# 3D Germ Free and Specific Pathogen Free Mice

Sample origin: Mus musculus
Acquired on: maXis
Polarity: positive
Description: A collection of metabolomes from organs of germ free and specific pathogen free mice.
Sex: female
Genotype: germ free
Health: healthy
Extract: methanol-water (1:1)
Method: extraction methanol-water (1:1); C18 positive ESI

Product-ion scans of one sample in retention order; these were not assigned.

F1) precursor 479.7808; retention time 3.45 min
Ion m/z	120.0798	130.0916	131.0501	156.0787	181.1181	185.1659	186.1689	208.0796	213.1621	215.1376	235.1143	249.1223	255.1426	257.1419	265.1171	288.1642	338.1883	348.1807	364.8445	426.1899	436.2952	479.7795
RelativeIntensity	244	191	136	164	145	999	162	145	213	179	188	121	157	123	264	157	133	189	141	159	121	136

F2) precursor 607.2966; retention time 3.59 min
Ion m/z	63.0200	147.1130	166.0608	187.1111	235.1202	237.1231	238.1265	246.1865	265.1172	276.1298	277.1307	281.0980	310.1757	322.1360	331.1715	344.1456	349.1828	448.2190	452.2328	491.2209	502.2415	589.3071
RelativeIntensity	188	288	207	367	358	999	381	337	555	186	239	186	188	246	184	184	209	197	209	195	186	267

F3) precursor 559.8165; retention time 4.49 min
Ion m/z	130.0648	136.0777	147.0767	170.0441	199.1829	200.1804	227.1760	230.1127	248.1244	249.1309	284.1350	326.2435	362.2237	385.1801	397.3163	425.3085	457.3642	475.2905	489.3121	513.2439	531.2516	557.2739
RelativeIntensity	282	309	912	255	413	319	999	275	625	267	333	355	243	265	326	245	241	309	241	391	919	311

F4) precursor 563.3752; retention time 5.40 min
Ion m/z	122.1342	145.0977	151.0039	162.1304	185.1693	187.0051	219.0665	251.1462	251.1871	284.1624	293.2275	300.0991	324.0583	336.6711	345.0016	425.9435	430.0519	435.2327	440.3319	467.5318	547.2446	563.3727
RelativeIntensity	103	103	105	132	103	97	129	110	129	125	114	129	121	116	97	110	127	103	103	97	121	999

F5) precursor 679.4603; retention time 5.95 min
Ion m/z	129.1049	135.0719	166.0876	184.0700	186.0847	212.9837	237.1426	252.0606	276.9573	324.9644	339.1303	354.0895	375.1759	417.2499	444.2534	519.2867	524.2861	526.5096	551.1999	589.2357	641.3987	679.4597
RelativeIntensity	84	77	80	69	82	80	76	84	76	84	69	81	70	74	82	81	76	92	72	69	85	999

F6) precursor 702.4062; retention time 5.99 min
Ion m/z	116.0728	123.1161	133.0099	136.9219	177.0084	183.7789	203.1862	205.1261	229.1565	287.1755	311.2059	325.1007	333.1816	334.1844	347.1133	362.1613	371.2130	403.2391	429.2557	474.2583	475.2653	579.0506
RelativeIntensity	116	68	74	62	64	66	55	61	95	226	56	71	999	195	57	56	55	62	58	133	67	60

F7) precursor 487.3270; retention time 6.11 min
Ion m/z	99.9895	104.0531	146.9930	152.0658	160.0262	164.9240	192.1008	203.1407	231.0475	273.1822	273.2512	288.0458	311.2336	319.0949	325.2222	331.2220	340.1192	359.1106	445.2845	469.2998	483.2686	487.3223
RelativeIntensity	141	113	107	121	123	109	119	96	111	103	141	123	105	103	113	96	111	105	107	107	121	999

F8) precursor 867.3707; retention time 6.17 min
Ion m/z	164.0750	231.1563	316.1133	385.2769	405.2090	416.2149	418.2695	452.9684	453.1675	454.1072	454.1702	454.2301	455.1728	477.2440	518.1093	535.3402	687.2840	688.0450	722.3497	729.1163	750.2354	848.5507
RelativeIntensity	67	65	57	67	57	63	55	73	999	57	233	88	159	89	55	56	56	73	57	64	60	59

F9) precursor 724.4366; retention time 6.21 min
Ion m/z	81.0716	94.0748	119.0876	211.1598	219.2085	292.2662	310.2693	311.8617	312.1005	397.9471	423.3094	437.1922	438.2018	438.3109	439.2104	498.2408	575.0913	593.0099	628.3307	647.3273	663.0087	663.1418
RelativeIntensity	129	107	129	153	137	208	109	105	127	135	137	999	210	107	178	113	113	107	113	107	119	109

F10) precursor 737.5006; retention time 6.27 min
Ion m/z	84.0845	109.1302	111.0826	129.0642	136.0811	184.0727	184.1321	233.1737	285.9984	293.1561	305.9575	318.3085	320.3119	437.1917	438.2007	439.3731	483.0854	496.9285	583.7524	651.4968	670.1948	737.5015
RelativeIntensity	63	69	59	62	69	74	73	59	59	61	61	67	79	83	69	61	74	64	60	72	65	999

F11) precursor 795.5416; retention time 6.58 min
Ion m/z	86.1070	116.0690	171.1258	215.1415	224.0995	245.0343	283.1712	321.2052	336.1531	337.2875	421.3076	441.3123	453.3110	455.1864	482.3032	512.3062	516.2417	537.4009	731.2508	758.1343	782.3251	795.5383
RelativeIntensity	109	96	86	104	88	81	90	81	99	85	93	95	83	106	81	81	104	93	83	117	86	999

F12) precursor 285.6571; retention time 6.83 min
Ion m/z	86.0958	104.1088	112.9914	125.0016	131.0043	135.1201	136.9292	139.0318	143.1786	159.0493	162.9427	168.9818	180.9542	184.0732	190.9671	216.9798	228.9728	236.9878	241.2741	254.9896	255.1243	265.1171
RelativeIntensity	805	745	999	522	455	492	865	492	455	470	470	440	790	820	626	447	455	462	589	477	447	500

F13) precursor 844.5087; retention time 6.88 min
Ion m/z	104.1059	106.1153	117.0940	185.0799	233.1704	266.1606	344.2375	365.6533	459.2392	460.2478	475.0143	478.4779	479.3436	496.3384	510.2211	518.3202	518.3788	519.3247	595.8353	635.1807	637.3418	675.5358
RelativeIntensity	313	117	124	87	139	85	99	87	199	115	104	89	87	105	97	999	141	258	105	94	115	87

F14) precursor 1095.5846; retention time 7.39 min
Ion m/z	341.3045	385.2816	421.2639	422.3130	493.0860	509.2933	518.3185	524.3776	524.4487	525.3649	547.3665	547.4921	548.2939	549.2955	553.2421	570.2766	571.2770	571.3876	572.2804	572.4357	752.3564	825.0627
RelativeIntensity	133	133	148	110	127	106	103	152	139	127	104	140	139	167	106	999	353	123	215	104	103	103

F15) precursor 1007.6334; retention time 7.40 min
Ion m/z	106.0583	124.0161	216.0638	341.3047	341.3522	342.3095	343.3134	421.2719	463.3687	464.3107	465.3122	482.3238	483.3283	485.3250	504.3282	508.3023	509.2936	524.3668	525.3779	526.3028	527.2932	596.3856
RelativeIntensity	38	38	38	232	51	122	48	61	42	125	55	999	329	41	44	85	47	113	57	125	64	38

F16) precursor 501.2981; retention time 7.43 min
Ion m/z	123.1249	128.1535	164.0076	177.1089	195.0040	323.2968	327.2865	328.2931	341.3042	341.3494	342.3163	443.2502	461.2642	462.2689	477.2296	501.3001
RelativeIntensity	37	34	37	33	80	32	44	37	139	30	30	148	999	108	48	42

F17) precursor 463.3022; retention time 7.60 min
Ion m/z	84.0809	95.0851	111.0490	124.0131	127.0129	137.0963	147.1184	155.0120	184.0430	210.1098	216.0845	234.0852	277.2915	294.3152	295.3214	305.9505	312.3257	341.1861	385.1716	390.3150	448.3059	463.3007
RelativeIntensity	45	53	47	45	46	44	45	185	51	42	48	56	52	999	91	53	141	59	45	54	44	278

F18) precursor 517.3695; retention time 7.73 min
Ion m/z	89.0048	114.0922	117.0949	119.0887	120.0800	130.0664	132.0988	143.0123	161.0260	162.0239	164.1079	189.0410	232.0818	233.0883	295.2218	335.2351	389.2431	433.1900	473.2981	507.3376	515.3393	517.3694
RelativeIntensity	160	133	123	126	128	121	133	199	149	128	178	123	119	174	114	119	117	137	240	114	112	999

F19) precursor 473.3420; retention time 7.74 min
Ion m/z	140.0727	149.0947	163.1239	165.0540	173.1313	226.0169	237.1789	243.1180	262.1543	275.1635	281.1442	284.1151	381.1982	383.2930	393.2127	399.0380	416.7256	417.3061	423.1660	425.3114	471.2824	473.3457
RelativeIntensity	63	57	60	74	63	67	70	66	62	84	60	61	62	58	66	70	70	66	60	80	67	999

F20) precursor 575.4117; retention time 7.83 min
Ion m/z	104.1099	115.0198	116.0754	125.0067	184.0738	184.1095	187.1470	214.1279	234.1670	276.1404	317.3158	321.2392	336.3279	349.2306	411.1485	418.9849	441.1701	453.2980	457.0089	516.2372	516.3818	575.4141
RelativeIntensity	183	92	99	84	271	87	99	82	89	105	91	84	100	107	82	112	84	87	89	89	124	999

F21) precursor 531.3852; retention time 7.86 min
Ion m/z	89.0107	129.0686	137.0915	143.0171	151.1089	152.0830	178.0146	204.0852	229.0936	230.0333	242.2882	243.2887	312.2655	368.3113	387.1166	406.8071	465.2219	471.4683	473.3218	513.3195	528.1250	531.3873
RelativeIntensity	99	102	77	85	99	80	82	80	72	84	72	85	101	77	82	79	79	101	87	99	104	999

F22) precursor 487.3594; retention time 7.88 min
Ion m/z	79.0583	98.0945	170.9935	194.1149	195.0882	253.0053	255.0806	259.1637	265.1793	276.9145	280.0859	286.8632	302.2381	327.1973	333.1644	345.1718	385.1719	410.0255	420.1707	428.2156	485.1677	487.3605
RelativeIntensity	123	112	76	77	122	77	92	96	84	74	74	104	74	90	101	74	74	111	98	77	82	999

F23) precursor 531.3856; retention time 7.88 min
Ion m/z	85.1029	86.0961	135.1182	141.0912	143.0170	160.9708	161.0692	218.1526	224.1058	254.0878	279.1519	298.2495	301.1436	336.1500	341.3011	355.1779	357.2451	367.0083	438.7610	471.3395	527.4865	531.3871
RelativeIntensity	95	98	83	91	158	83	122	74	103	78	75	81	77	86	75	94	83	80	101	80	91	999

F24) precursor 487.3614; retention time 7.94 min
Ion m/z	64.9022	169.0416	181.1581	202.1108	210.1133	218.1084	219.0665	237.1119	242.2822	251.1430	256.2373	261.9005	263.0502	291.1107	309.9971	310.3192	331.2186	374.2601	387.2578	484.2571	485.1674	487.3607
RelativeIntensity	77	68	82	74	75	71	72	72	72	68	87	85	91	71	80	111	78	72	81	71	94	999

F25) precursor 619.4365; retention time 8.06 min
Ion m/z	89.0583	121.0667	147.1159	163.0022	164.9163	172.1024	177.1167	199.0207	203.1067	279.2212	283.2600	307.1859	337.1635	346.7426	367.2554	377.2384	401.2665	443.3376	528.2073	616.5867	617.1762	619.4380
RelativeIntensity	146	127	139	146	141	155	134	220	153	132	127	146	160	160	158	137	195	230	146	172	125	999

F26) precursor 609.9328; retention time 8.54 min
Ion m/z	71.9187	71.9996	104.1108	117.0945	184.0754	203.1947	204.1564	214.8765	215.1446	234.1847	235.1814	242.0472	244.1686	273.1824	279.2347	295.2291	302.2587	316.8702	382.2746	476.5106	519.8486	607.2562
RelativeIntensity	564	581	572	999	512	658	606	598	504	572	512	598	521	572	512	555	598	504	581	521	658	606

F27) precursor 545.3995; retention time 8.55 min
Ion m/z	89.0612	132.0967	132.9938	140.0705	171.0974	191.0225	205.1004	240.8734	246.1373	255.2169	275.1111	277.0632	292.1937	304.2596	320.2977	337.2221	373.2033	387.1953	485.2550	487.2802	527.3583	545.3976
RelativeIntensity	123	93	87	121	106	113	85	85	85	79	80	85	102	98	92	88	90	93	82	82	80	999

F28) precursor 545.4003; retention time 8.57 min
Ion m/z	90.0696	93.0750	131.0843	162.9694	172.9799	185.9574	217.1320	238.1110	241.0494	242.2829	314.1868	335.1484	343.1324	343.2134	379.2802	383.1342	410.2953	423.2486	445.7297	471.3093	503.7184	545.4021
RelativeIntensity	116	95	116	80	78	80	92	92	95	89	100	103	93	84	130	83	83	84	100	84	84	999

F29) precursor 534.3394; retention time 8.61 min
Ion m/z	96.0514	123.1310	143.0168	156.0674	221.7602	222.1070	224.1109	235.0922	296.1750	298.3341	350.2039	363.1729	372.4152	378.2265	388.2273	422.2110	423.2202	478.2787	479.2554	495.2356	531.3884	534.3389
RelativeIntensity	112	84	81	95	93	130	123	109	87	95	89	86	83	86	98	482	168	84	83	86	98	999

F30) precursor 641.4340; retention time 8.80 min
Ion m/z	117.0931	118.0953	157.1351	160.0993	175.1327	176.1425	186.1221	188.0313	197.1620	233.1723	234.1825	242.2803	252.1490	286.0992	369.8774	391.3075	419.2582	447.1784	489.3271	501.9307	639.3285	641.4327
RelativeIntensity	398	140	145	145	372	138	297	171	154	138	255	159	166	154	138	154	138	213	140	140	150	999

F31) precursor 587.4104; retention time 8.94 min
Ion m/z	85.0313	86.0314	99.0653	129.0482	184.9068	215.1181	218.1572	227.1390	262.1482	263.1381	267.1213	275.1239	280.1575	317.1919	335.1878	416.1942	421.2499	422.2623	530.3482	547.2905	585.3939	587.4136
RelativeIntensity	145	99	88	91	105	99	89	92	115	88	88	94	88	109	140	89	231	131	129	94	111	999

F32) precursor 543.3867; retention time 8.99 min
Ion m/z	117.0951	127.1070	130.1573	139.1029	198.0814	206.1922	227.0914	247.0582	256.1642	271.9255	277.1790	282.1321	289.2280	294.2360	311.2935	344.7912	371.1707	431.2606	485.2725	518.9515	540.5642	543.3845
RelativeIntensity	95	100	95	93	117	137	137	110	87	95	108	128	113	95	106	98	89	130	98	91	95	999

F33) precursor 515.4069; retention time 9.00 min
Ion m/z	94.0401	137.0591	140.0658	163.1038	193.0514	213.1026	220.1358	257.2693	283.2631	303.1693	303.2063	306.2183	316.2300	321.1734	332.2359	349.2757	352.9558	372.2208	405.2305	469.3216	504.9145	513.3195
RelativeIntensity	392	412	351	351	587	459	479	392	351	466	479	371	398	432	358	365	493	392	999	398	371	533

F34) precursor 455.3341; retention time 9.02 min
Ion m/z	111.0448	111.1139	112.9993	115.9684	133.1060	203.1832	222.1102	243.0872	264.0989	285.2859	293.7450	301.1363	311.1425	313.2710	340.7831	341.2896	355.3385	357.1432	367.2859	411.2657	435.1993	455.3326
RelativeIntensity	106	139	165	158	143	128	121	117	106	154	106	113	130	106	100	108	111	106	104	111	126	999

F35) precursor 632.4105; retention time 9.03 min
Ion m/z	155.0712	164.0725	203.0813	276.7589	308.1541	309.2870	331.2220	460.2682	460.3119	461.2092	499.2857	506.3424	520.2859	521.2897	572.3937	573.4039	574.3911	575.3492	576.3861	629.4061	630.4995	632.4097
RelativeIntensity	83	84	83	85	107	108	83	93	88	90	130	111	166	156	363	174	85	90	104	139	118	999

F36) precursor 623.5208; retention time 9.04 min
Ion m/z	137.1335	142.0537	178.9815	189.1096	202.1193	209.0738	219.1047	242.2822	248.8737	308.1481	316.1876	325.1220	340.2037	352.9259	395.1605	421.2563	421.2958	451.2243	452.3173	521.2969	539.3494	623.5244
RelativeIntensity	115	110	99	104	104	100	99	166	123	171	109	99	117	105	102	99	100	115	117	132	109	999

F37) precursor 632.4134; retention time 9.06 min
Ion m/z	129.0599	147.0801	223.0989	264.1479	277.1496	309.1459	331.2083	348.1409	373.2346	377.2329	460.2612	461.2697	463.2314	520.2855	521.3006	572.1359	572.3884	573.3965	574.4015	629.3912	630.3976	632.4148
RelativeIntensity	98	95	100	168	94	92	101	134	134	117	302	131	92	219	147	98	407	239	110	121	118	999

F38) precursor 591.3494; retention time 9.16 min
Ion m/z	96.0476	161.0966	177.1218	181.0455	184.0832	235.1310	236.1359	245.1133	263.1279	281.1385	295.2354	319.2263	322.1628	350.1613	419.2068	531.3364	533.2423	588.3173	588.5487	589.2424	589.4329	591.3492
RelativeIntensity	166	130	246	153	151	483	153	160	237	162	149	201	168	153	180	222	139	164	208	136	185	999

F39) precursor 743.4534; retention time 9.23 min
Ion m/z	158.0159	162.9185	167.8548	173.0269	182.0904	184.0737	207.1066	252.8723	265.2762	269.3322	294.2189	379.2451	381.0279	383.2215	384.2256	385.2274	386.3262	448.2846	547.4352	605.5530	606.5592	740.4236
RelativeIntensity	85	78	79	105	85	319	78	79	86	78	88	82	88	999	539	137	105	78	81	272	106	89

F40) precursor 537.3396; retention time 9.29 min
Ion m/z	93.0730	140.0728	169.0829	183.0600	186.0846	191.1097	208.1807	209.1311	213.0783	236.1249	245.0718	249.1148	282.2723	296.1553	365.1908	407.2404	477.3113	493.3675	507.2823	535.2661	535.3381	537.3379
RelativeIntensity	148	146	170	225	165	148	196	236	245	417	205	150	468	223	243	161	199	157	249	214	201	999

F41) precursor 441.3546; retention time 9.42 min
Ion m/z	114.0924	120.0867	130.0802	135.0003	140.9023	155.0050	155.1356	196.1167	199.1460	204.0059	209.0824	238.1477	285.2257	297.2477	310.3123	331.0089	370.9411	401.1620	409.2529	415.3842	439.3179	441.3557
RelativeIntensity	190	100	127	134	109	104	102	137	118	144	109	123	176	121	137	107	104	160	123	130	123	999

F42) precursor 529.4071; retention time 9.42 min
Ion m/z	134.0550	146.9714	170.1341	185.0816	186.0894	196.1446	197.1118	205.0805	211.0609	229.0728	276.1309	289.0624	313.1235	381.1483	392.3088	419.2501	433.2776	457.0393	473.4044	507.8535	509.3823	529.4090
RelativeIntensity	159	115	146	440	111	123	111	108	111	123	129	125	136	144	121	121	121	125	127	134	121	999

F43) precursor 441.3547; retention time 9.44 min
Ion m/z	95.0492	109.0639	112.0359	135.0443	137.0894	138.0524	157.0207	167.9787	177.0482	184.2078	209.0194	232.1218	237.0755	242.0072	245.0970	290.9855	315.2590	328.0429	345.1903	436.7773	439.4985	441.3569
RelativeIntensity	134	110	169	120	139	167	129	113	92	146	136	94	127	103	103	146	132	108	106	150	99	999

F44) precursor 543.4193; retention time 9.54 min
Ion m/z	56.0727	128.0697	133.0876	139.0758	156.0676	167.0690	169.0854	179.0717	183.0665	185.0816	204.0567	232.1243	239.1393	258.1339	266.2906	283.2581	370.2594	371.2584	434.2560	482.3842	541.4005	543.4244
RelativeIntensity	125	159	128	226	157	155	157	190	324	271	114	118	119	330	201	128	169	212	201	258	126	999

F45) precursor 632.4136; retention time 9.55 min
Ion m/z	120.9922	133.0647	244.1320	245.1743	265.1400	266.1429	267.1343	290.1323	291.1379	293.1685	294.1742	295.1827	304.1205	306.1327	308.1527	516.3251	520.2874	554.4335	572.3925	573.3876	630.4012	632.4145
RelativeIntensity	74	70	117	69	66	95	144	87	70	216	75	98	65	89	102	87	96	66	321	105	148	999

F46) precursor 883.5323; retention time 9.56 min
Ion m/z	304.9114	306.9837	317.8755	328.2619	357.1656	366.1322	383.3203	396.4612	415.1824	471.2419	503.3383	527.3035	529.3315	551.3508	581.2809	582.2225	638.3160	675.3532	679.8825	696.3602	750.4036	883.5317
RelativeIntensity	83	97	86	80	84	80	77	81	140	188	91	87	81	104	83	81	126	91	91	80	80	999

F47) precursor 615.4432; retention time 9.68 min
Ion m/z	91.0551	109.0264	123.1204	144.0747	147.1161	166.0902	205.1261	269.8773	282.2724	294.2087	301.1331	354.3652	361.3029	378.1930	421.2795	427.2123	501.4009	540.2731	556.6597	575.0059	613.4462	615.4412
RelativeIntensity	75	79	89	99	141	88	81	85	93	77	75	77	89	72	91	87	75	91	87	97	130	999

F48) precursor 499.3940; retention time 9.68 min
Ion m/z	135.1135	140.0800	174.9883	184.0717	184.8881	194.0898	202.1250	223.0921	230.2507	231.0990	239.0873	271.1263	279.0853	313.2747	321.0203	323.2680	340.2881	375.1529	397.2299	435.2950	441.2961	499.3962
RelativeIntensity	91	91	96	71	74	91	74	72	77	99	102	80	99	108	91	88	76	80	143	92	72	999

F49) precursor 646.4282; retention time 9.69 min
Ion m/z	206.1208	207.0665	207.1380	216.0997	223.0977	234.1474	235.1551	241.1074	262.1430	278.1380	280.1540	362.1559	474.2807	475.2818	534.3038	535.3079	537.2674	586.4083	587.4100	588.4122	644.4162	646.4295
RelativeIntensity	38	40	93	37	44	127	54	49	60	43	125	76	153	65	141	98	32	184	57	44	62	999

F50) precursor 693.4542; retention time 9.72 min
Ion m/z	79.0458	157.0827	211.0931	212.9894	242.2829	293.2377	341.1796	376.2894	416.7140	427.1669	437.2149	438.2226	505.3473	506.3436	551.3257	592.5697	607.3911	628.4207	690.4531	691.4667	691.5099	693.4544
RelativeIntensity	44	38	120	41	41	41	46	44	41	39	47	85	91	81	39	41	39	39	47	70	41	999

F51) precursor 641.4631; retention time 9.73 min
Ion m/z	207.1391	232.1370	234.1510	235.1497	260.1316	262.1446	263.1445	278.1394	280.1554	281.1595	282.1621	365.1875	403.2605	472.2765	477.3154	477.3616	478.3167	532.2874	584.3945	585.3936	586.4050	639.4360
RelativeIntensity	250	189	359	222	209	416	178	557	999	494	224	233	231	285	873	283	239	229	503	187	198	248

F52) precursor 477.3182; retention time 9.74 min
Ion m/z	81.0751	89.0611	109.1031	111.1013	119.0844	137.0077	153.0526	154.0579	171.0608	181.1219	208.1319	213.1982	241.1540	242.1892	253.0679	291.1287	314.2991	365.1909	366.1921	418.2953	475.3654	477.3191
RelativeIntensity	70	64	85	72	62	54	192	53	56	85	66	58	51	56	109	54	52	322	53	57	78	999

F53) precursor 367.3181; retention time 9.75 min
Ion m/z	79.0546	83.0885	86.0978	123.8471	163.1138	183.1854	184.1735	184.8825	195.0601	198.1036	260.8558	307.1620	310.1159	310.1439	315.9435	324.3218	325.3225	325.3583	327.2256	338.9689	347.3166	349.3229
RelativeIntensity	165	121	191	213	165	130	200	140	185	162	175	143	115	127	118	999	118	130	137	197	134	165

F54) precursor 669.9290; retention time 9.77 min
Ion m/z	87.0472	133.1129	184.8906	200.1231	203.1283	229.1424	232.1304	241.9139	245.1525	258.1644	280.1504	280.1776	319.2052	394.2676	452.3000	474.8929	483.3543	521.4037	608.2581	667.3611	667.4097	669.9276
RelativeIntensity	184	176	166	248	176	283	174	192	166	198	171	208	256	171	187	166	230	187	192	278	195	999

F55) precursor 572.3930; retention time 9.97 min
Ion m/z	121.0755	146.0595	178.0996	193.1134	202.1218	230.1089	239.0566	243.8753	248.1289	266.1421	288.1232	371.2205	371.3316	400.0399	400.2439	402.2615	460.2654	462.2761	512.3743	527.3789	569.4229	572.3930
RelativeIntensity	125	116	129	159	315	118	131	135	350	131	291	122	157	131	310	147	354	146	219	131	267	999

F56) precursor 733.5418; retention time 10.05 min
Ion m/z	95.0879	99.0814	107.0842	108.0883	115.0755	146.0981	177.1169	184.0742	185.0817	185.1451	233.2497	330.6945	369.1823	444.1238	503.3171	593.5385	593.7032	607.3789	688.4459	689.4446	731.4587	733.5451
RelativeIntensity	134	148	120	144	166	132	132	349	323	150	124	126	132	130	126	120	136	158	221	165	183	999

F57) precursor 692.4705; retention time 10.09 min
Ion m/z	105.0716	118.0910	199.0199	211.0561	214.1371	229.1361	284.1516	354.2644	520.3232	543.5637	611.4759	630.9254	633.4479	645.4633	673.4615	689.3083	689.4482	689.5151	689.6069	690.4450	690.5255	692.4670
RelativeIntensity	128	156	120	176	109	122	185	141	154	111	146	117	300	113	120	117	146	999	132	152	608	679

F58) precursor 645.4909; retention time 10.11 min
Ion m/z	89.0613	117.0952	121.0975	132.1037	133.0719	184.8883	216.1374	235.1542	236.1337	263.1302	281.1367	337.2846	342.7682	404.2225	413.2725	426.2108	435.2250	466.2010	625.5496	642.4017	643.4703	645.4891
RelativeIntensity	85	113	88	105	83	76	95	81	117	140	151	80	80	91	81	77	92	87	95	91	87	999

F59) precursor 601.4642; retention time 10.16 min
Ion m/z	71.8799	143.0720	145.0499	148.1934	151.1481	195.0992	203.1239	259.1669	306.8344	327.3015	329.2356	330.1307	341.3194	376.9455	409.2610	421.2527	422.2553	429.3475	529.3325	549.0041	598.4981	601.4620
RelativeIntensity	42	71	45	49	45	58	44	46	42	47	48	56	44	48	54	61	43	52	53	44	47	999

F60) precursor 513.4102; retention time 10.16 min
Ion m/z	109.1033	125.1336	145.1026	148.0555	150.0918	172.9825	191.1297	212.8271	214.9698	250.2147	256.2625	261.1451	282.1823	282.2925	290.7955	326.8234	336.2337	343.2207	371.1535	444.5133	469.3563	513.4126
RelativeIntensity	45	44	41	38	41	38	46	44	48	48	67	48	44	45	50	43	40	48	45	41	41	999

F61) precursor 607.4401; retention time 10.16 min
Ion m/z	98.9073	151.1115	193.1826	217.1255	230.1844	258.1535	263.1229	276.1601	277.1703	304.1526	322.1651	323.1656	336.1863	419.3438	434.2889	435.2876	494.3127	495.2772	582.3702	605.4249	605.5021	607.4354
RelativeIntensity	131	143	139	131	126	126	177	394	188	267	999	330	143	133	336	324	224	133	128	165	133	361

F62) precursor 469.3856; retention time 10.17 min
Ion m/z	105.0349	155.0540	169.0262	176.0893	184.8887	195.0632	242.2916	254.2462	282.9676	284.8164	294.3214	300.8090	327.1684	347.0837	351.2849	355.8712	361.2766	403.2032	407.3370	426.2802	467.3601	469.3878
RelativeIntensity	100	60	60	96	57	65	70	81	56	81	65	70	54	56	72	61	60	65	53	71	65	999

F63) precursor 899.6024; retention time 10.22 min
Ion m/z	83.0487	100.0850	122.9418	203.1298	219.1759	220.1800	235.0990	287.1627	321.2803	330.1774	350.1827	398.2051	405.3973	425.3448	434.2462	539.3124	572.1065	674.1420	762.7725	863.2177	897.5828	899.6027
RelativeIntensity	44	40	43	36	145	65	38	49	38	47	46	38	47	40	43	40	36	36	41	44	36	999
